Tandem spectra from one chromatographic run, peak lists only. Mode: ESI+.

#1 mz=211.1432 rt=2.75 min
> mz[84.9608]=4.35
> mz[86.0971]=15.22
> mz[90.9106]=5.28
> mz[98.0602]=13.66
> mz[109.0273]=10.25
> mz[112.9895]=6.52
> mz[127.0352]=6.52
> mz[131.9306]=5.28
> mz[137.1030]=9.94
> mz[138.1278]=10.25
> mz[154.0686]=6.21
> mz[156.1590]=5.90
> mz[169.0816]=6.83
> mz[183.1508]=14.90
> mz[187.0780]=8.07
> mz[188.0109]=6.83
> mz[188.9709]=7.76
> mz[189.0411]=6.21
> mz[193.0733]=8.70
> mz[206.0277]=4.35
> mz[211.1415]=100.00

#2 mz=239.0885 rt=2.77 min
> mz[83.0823]=12.04
> mz[139.9961]=8.39
> mz[174.9906]=7.67
> mz[214.9667]=6.20
> mz[236.0553]=9.12
> mz[239.0872]=100.00

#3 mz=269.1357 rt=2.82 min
> mz[91.0564]=7.14
> mz[117.0418]=6.29
> mz[168.1190]=6.00
> mz[177.0112]=4.86
> mz[182.9898]=3.71
> mz[185.1131]=4.86
> mz[189.0060]=4.57
> mz[190.0554]=6.85
> mz[211.1333]=5.14
> mz[236.1116]=4.86
> mz[258.0249]=6.00
> mz[269.1387]=100.00

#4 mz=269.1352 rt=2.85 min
> mz[95.0845]=6.40
> mz[124.0731]=7.27
> mz[124.9687]=4.07
> mz[136.0671]=6.68
> mz[137.0443]=8.43
> mz[175.1114]=4.94
> mz[182.8919]=6.10
> mz[193.0384]=4.36
> mz[208.9777]=10.47
> mz[229.0766]=5.23
> mz[234.1766]=9.01
> mz[245.0109]=9.30
> mz[255.8838]=3.78
> mz[257.1389]=6.40
> mz[267.0563]=4.36
> mz[269.1354]=100.00

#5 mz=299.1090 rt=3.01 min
> mz[95.0423]=9.50
> mz[105.0327]=12.67
> mz[132.0265]=9.95
> mz[166.0452]=9.95
> mz[170.9995]=10.86
> mz[179.0022]=5.88
> mz[180.9885]=10.86
> mz[186.9594]=7.24
> mz[187.0336]=23.07
> mz[199.0040]=8.60
> mz[201.0028]=8.14
> mz[205.0148]=8.14
> mz[211.1423]=12.67
> mz[228.1245]=13.12
> mz[230.0228]=13.57
> mz[254.9870]=9.05
> mz[259.0345]=10.41
> mz[282.0383]=9.50
> mz[297.1465]=6.79
> mz[297.1698]=11.77
> mz[299.1107]=100.00

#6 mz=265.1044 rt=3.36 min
> mz[77.0593]=17.55
> mz[192.9189]=15.27
> mz[194.0919]=8.01
> mz[209.1178]=6.11
> mz[241.0630]=8.78
> mz[265.1055]=100.00

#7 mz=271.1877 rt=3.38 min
> mz[125.0969]=2.42
> mz[128.9897]=1.74
> mz[134.9731]=1.84
> mz[136.9778]=3.09
> mz[137.0974]=1.64
> mz[193.9968]=2.13
> mz[194.9913]=2.51
> mz[195.1387]=1.74
> mz[196.1432]=2.32
> mz[211.1376]=1.74
> mz[220.0601]=1.74
> mz[228.1119]=3.00
> mz[235.0352]=1.74
> mz[237.1028]=2.32
> mz[255.1642]=1.74
> mz[271.1877]=100.00

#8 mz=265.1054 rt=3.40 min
> mz[74.9274]=6.41
> mz[115.1171]=4.74
> mz[148.8987]=5.29
> mz[190.8995]=7.24
> mz[193.0811]=5.85
> mz[200.9423]=9.19
> mz[205.1173]=6.68
> mz[207.0287]=4.46
> mz[223.0634]=6.96
> mz[237.1003]=10.03
> mz[244.8822]=4.74
> mz[252.1212]=6.96
> mz[265.1037]=100.00

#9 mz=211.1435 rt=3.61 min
> mz[84.9559]=9.84
> mz[86.0963]=12.29
> mz[98.0592]=8.61
> mz[105.0837]=11.88
> mz[128.0104]=5.33
> mz[129.9790]=8.61
> mz[147.0676]=11.88
> mz[152.0545]=10.66
> mz[153.0674]=8.61
> mz[155.1535]=7.38
> mz[169.0786]=9.42
> mz[183.1494]=9.42
> mz[185.1466]=11.47
> mz[186.9660]=8.61
> mz[189.1138]=5.33
> mz[211.1412]=100.00

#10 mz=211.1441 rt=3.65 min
> mz[86.0934]=5.32
> mz[95.0458]=6.45
> mz[98.0616]=16.53
> mz[125.0685]=6.45
> mz[125.0980]=5.60
> mz[125.9891]=7.00
> mz[138.1286]=7.28
> mz[154.0738]=8.69
> mz[170.9954]=6.45
> mz[171.0301]=4.20
> mz[178.0143]=5.60
> mz[190.0014]=5.88
> mz[196.0741]=6.45
> mz[211.1454]=100.00

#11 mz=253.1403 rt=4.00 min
> mz[122.0828]=7.24
> mz[137.1339]=5.80
> mz[139.0748]=8.33
> mz[149.0587]=7.24
> mz[158.9706]=7.97
> mz[162.9980]=9.06
> mz[176.0692]=4.35
> mz[181.0840]=7.24
> mz[188.9308]=9.78
> mz[189.0404]=5.07
> mz[193.0791]=11.96
> mz[211.9788]=3.99
> mz[212.1329]=5.07
> mz[219.9328]=4.71
> mz[253.1404]=100.00

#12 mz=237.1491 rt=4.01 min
> mz[94.0713]=11.90
> mz[98.9733]=5.55
> mz[105.0418]=6.35
> mz[130.8925]=6.35
> mz[131.0876]=13.49
> mz[140.9239]=6.35
> mz[144.0903]=11.90
> mz[163.1402]=9.12
> mz[177.1033]=11.51
> mz[181.0810]=4.36
> mz[201.0198]=5.16
> mz[219.1339]=20.63
> mz[224.0317]=13.10
> mz[237.1468]=100.00

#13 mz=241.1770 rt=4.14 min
> mz[129.1239]=7.44
> mz[160.9866]=5.79
> mz[177.9915]=9.92
> mz[186.9536]=4.54
> mz[198.2175]=13.64
> mz[211.8766]=10.33
> mz[214.1181]=4.96
> mz[225.1167]=7.03
> mz[227.8620]=8.68
> mz[241.1756]=100.00

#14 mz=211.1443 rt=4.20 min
> mz[86.0947]=12.38
> mz[114.0691]=12.38
> mz[114.0905]=16.97
> mz[122.9780]=5.96
> mz[127.9813]=10.09
> mz[138.1259]=8.26
> mz[139.9530]=8.72
> mz[153.0536]=7.80
> mz[154.0714]=15.60
> mz[155.1442]=9.63
> mz[168.9180]=9.63
> mz[176.0014]=12.38
> mz[186.9660]=9.63
> mz[188.0263]=6.88
> mz[194.1141]=12.84
> mz[195.0727]=5.04
> mz[201.0049]=5.96
> mz[211.1461]=100.00

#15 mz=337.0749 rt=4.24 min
> mz[84.0805]=12.50
> mz[103.0291]=12.95
> mz[122.0339]=8.93
> mz[137.9649]=9.38
> mz[183.8801]=10.27
> mz[194.0454]=5.36
> mz[204.9237]=8.93
> mz[205.0058]=8.48
> mz[209.1064]=8.48
> mz[211.1055]=8.48
> mz[218.0412]=8.93
> mz[239.0677]=7.14
> mz[255.8296]=14.28
> mz[257.0994]=13.39
> mz[267.0418]=10.27
> mz[276.8105]=7.14
> mz[292.1681]=8.48
> mz[295.0961]=8.48
> mz[298.9305]=18.75
> mz[299.0627]=9.38
> mz[305.1499]=4.91
> mz[313.0739]=8.93
> mz[333.0351]=8.04
> mz[335.2196]=12.95
> mz[337.0733]=100.00

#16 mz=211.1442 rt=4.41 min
> mz[86.0614]=5.92
> mz[86.0955]=21.02
> mz[98.0571]=6.53
> mz[108.0418]=3.27
> mz[125.9908]=3.88
> mz[129.9286]=4.69
> mz[131.0014]=3.67
> mz[131.9285]=4.69
> mz[141.0073]=4.90
> mz[146.9926]=3.27
> mz[154.0615]=3.06
> mz[164.0415]=4.69
> mz[183.1509]=3.88
> mz[185.0509]=5.92
> mz[188.9291]=4.49
> mz[193.0710]=3.88
> mz[195.0756]=4.49
> mz[211.1458]=100.00

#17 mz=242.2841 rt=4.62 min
> mz[85.1017]=13.76
> mz[99.1169]=11.07
> mz[115.0038]=8.39
> mz[120.0803]=8.39
> mz[154.0784]=6.04
> mz[172.0844]=3.69
> mz[207.1713]=6.71
> mz[212.9205]=4.70
> mz[223.1285]=4.70
> mz[242.2868]=100.00

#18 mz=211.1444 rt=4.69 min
> mz[81.0712]=8.56
> mz[84.9600]=8.56
> mz[86.0980]=31.98
> mz[98.0588]=18.47
> mz[105.0714]=11.71
> mz[133.0632]=12.16
> mz[151.0074]=5.40
> mz[177.1627]=10.81
> mz[211.1479]=100.00

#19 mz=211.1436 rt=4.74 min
> mz[84.9601]=6.51
> mz[86.0961]=10.25
> mz[98.0506]=4.54
> mz[125.0961]=4.34
> mz[143.9977]=3.75
> mz[154.0719]=4.54
> mz[155.1532]=4.34
> mz[165.9686]=5.52
> mz[168.0630]=5.72
> mz[170.0142]=5.33
> mz[173.9960]=4.54
> mz[187.1488]=6.31
> mz[194.1247]=4.54
> mz[211.1468]=100.00

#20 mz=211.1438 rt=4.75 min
> mz[84.9571]=5.96
> mz[86.0943]=13.48
> mz[97.0734]=5.64
> mz[112.9910]=7.53
> mz[113.0589]=7.21
> mz[115.0951]=7.84
> mz[129.9289]=7.53
> mz[134.8924]=6.59
> mz[136.9874]=5.64
> mz[137.9925]=8.78
> mz[138.1292]=6.59
> mz[149.0179]=8.15
> mz[151.0860]=7.53
> mz[157.9435]=8.47
> mz[158.0781]=6.90
> mz[171.1152]=8.47
> mz[192.0967]=5.33
> mz[211.1458]=100.00

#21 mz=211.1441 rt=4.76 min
> mz[84.9619]=5.13
> mz[98.0492]=5.98
> mz[114.0628]=6.27
> mz[123.1138]=6.84
> mz[132.9783]=7.41
> mz[138.1331]=10.83
> mz[151.1488]=5.98
> mz[162.0054]=5.98
> mz[164.9789]=5.98
> mz[169.0933]=6.56
> mz[172.0320]=5.13
> mz[173.1101]=3.70
> mz[183.1499]=9.40
> mz[187.1473]=4.84
> mz[187.9261]=5.13
> mz[194.9269]=8.26
> mz[211.1466]=100.00

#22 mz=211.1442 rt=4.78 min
> mz[84.9608]=4.46
> mz[86.0946]=27.83
> mz[114.0998]=8.92
> mz[125.8934]=5.51
> mz[125.9872]=12.07
> mz[134.9735]=6.30
> mz[135.1190]=5.77
> mz[137.1301]=8.66
> mz[138.1305]=5.25
> mz[151.1012]=7.35
> mz[154.0719]=12.34
> mz[157.0934]=5.25
> mz[161.0122]=7.87
> mz[166.0934]=6.30
> mz[168.1419]=10.24
> mz[183.1510]=11.02
> mz[194.0509]=8.66
> mz[194.1181]=7.09
> mz[201.0064]=6.30
> mz[211.1462]=100.00

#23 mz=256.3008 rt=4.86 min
> mz[95.0878]=9.36
> mz[116.9351]=8.09
> mz[136.0105]=6.81
> mz[167.0736]=13.62
> mz[168.0309]=11.07
> mz[173.9825]=9.36
> mz[186.0315]=6.38
> mz[195.9080]=10.64
> mz[234.0260]=10.21
> mz[256.3015]=100.00

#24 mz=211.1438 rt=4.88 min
> mz[86.0918]=5.19
> mz[97.1015]=9.34
> mz[99.9875]=10.03
> mz[114.0917]=8.65
> mz[122.0949]=5.88
> mz[125.9825]=5.54
> mz[131.9391]=7.27
> mz[138.1398]=8.31
> mz[155.1483]=6.57
> mz[157.9866]=4.84
> mz[164.9630]=11.07
> mz[165.1427]=6.23
> mz[167.1467]=9.00
> mz[170.9327]=6.92
> mz[183.1484]=12.11
> mz[185.1689]=6.23
> mz[195.0553]=4.50
> mz[199.0581]=8.31
> mz[211.1402]=100.00

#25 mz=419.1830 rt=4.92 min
> mz[116.0068]=3.31
> mz[140.9981]=3.08
> mz[146.8555]=2.62
> mz[151.0093]=2.17
> mz[152.0022]=3.08
> mz[182.9842]=2.51
> mz[204.8417]=1.71
> mz[207.8911]=2.17
> mz[263.8396]=1.82
> mz[308.0853]=2.85
> mz[315.3308]=1.82
> mz[317.1110]=2.17
> mz[324.9683]=2.85
> mz[337.0236]=1.94
> mz[359.1696]=1.37
> mz[364.4385]=2.28
> mz[386.1245]=2.28
> mz[386.2514]=2.39
> mz[395.1897]=1.60
> mz[405.1896]=3.53
> mz[417.2997]=2.17
> mz[419.1818]=100.00

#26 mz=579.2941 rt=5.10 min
> mz[90.9757]=9.75
> mz[129.0321]=10.11
> mz[139.0025]=8.01
> mz[154.9376]=8.71
> mz[165.9974]=8.36
> mz[173.0423]=9.06
> mz[173.9505]=8.71
> mz[177.0262]=7.32
> mz[211.1432]=7.32
> mz[222.9276]=6.97
> mz[235.0654]=6.62
> mz[271.0872]=5.58
> mz[276.9449]=6.62
> mz[280.9097]=5.92
> mz[288.8080]=7.67
> mz[301.1440]=100.00
> mz[301.8654]=10.46
> mz[302.1443]=43.90
> mz[304.1439]=8.36
> mz[320.9341]=4.18
> mz[322.1732]=4.53
> mz[338.1227]=6.27
> mz[340.9377]=7.32
> mz[341.8804]=6.27
> mz[419.1544]=6.97
> mz[445.0555]=8.36
> mz[452.9813]=8.71
> mz[466.9974]=10.80
> mz[498.4959]=10.80
> mz[534.9716]=5.92
> mz[545.9954]=9.75
> mz[576.0532]=6.97
> mz[577.0102]=8.36

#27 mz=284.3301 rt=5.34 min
> mz[115.0357]=4.76
> mz[121.0995]=10.82
> mz[159.0625]=7.36
> mz[165.9178]=12.55
> mz[179.0125]=6.93
> mz[218.9604]=11.69
> mz[222.9008]=9.52
> mz[243.0731]=10.82
> mz[262.0066]=8.23
> mz[284.3338]=100.00

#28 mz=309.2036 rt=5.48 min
> mz[125.1051]=5.30
> mz[137.0094]=5.54
> mz[151.1103]=5.78
> mz[159.0057]=4.82
> mz[161.0034]=6.74
> mz[188.0720]=5.06
> mz[197.1262]=4.10
> mz[205.1140]=3.85
> mz[221.1638]=7.95
> mz[223.1566]=5.30
> mz[232.1029]=11.80
> mz[235.0679]=6.02
> mz[251.9383]=4.34
> mz[287.0525]=4.10
> mz[309.2030]=100.00

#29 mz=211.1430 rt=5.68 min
> mz[86.0954]=26.25
> mz[98.0534]=11.88
> mz[109.0594]=10.39
> mz[114.0887]=5.44
> mz[139.1107]=16.83
> mz[154.0688]=8.42
> mz[169.0789]=13.87
> mz[193.1292]=8.42
> mz[208.1368]=6.93
> mz[211.1411]=100.00

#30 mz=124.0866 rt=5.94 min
> mz[84.9544]=17.04
> mz[100.9958]=8.52
> mz[109.9113]=4.93
> mz[124.0885]=100.00

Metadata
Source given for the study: Homo sapiens
Mass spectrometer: maXis
Study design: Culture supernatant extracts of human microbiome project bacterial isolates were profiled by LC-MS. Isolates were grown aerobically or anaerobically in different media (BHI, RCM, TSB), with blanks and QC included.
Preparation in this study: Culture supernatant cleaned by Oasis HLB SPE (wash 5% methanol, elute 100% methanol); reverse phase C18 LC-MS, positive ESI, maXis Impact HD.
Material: culture supernatant
Strain: Paenibacillus barengoltzii CC33 002B
Method: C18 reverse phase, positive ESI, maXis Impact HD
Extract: SPE, 100% methanol elution
Medium: reinforced clostridial medium
Setting: aerobic
Study: HMP cultures full set
Repository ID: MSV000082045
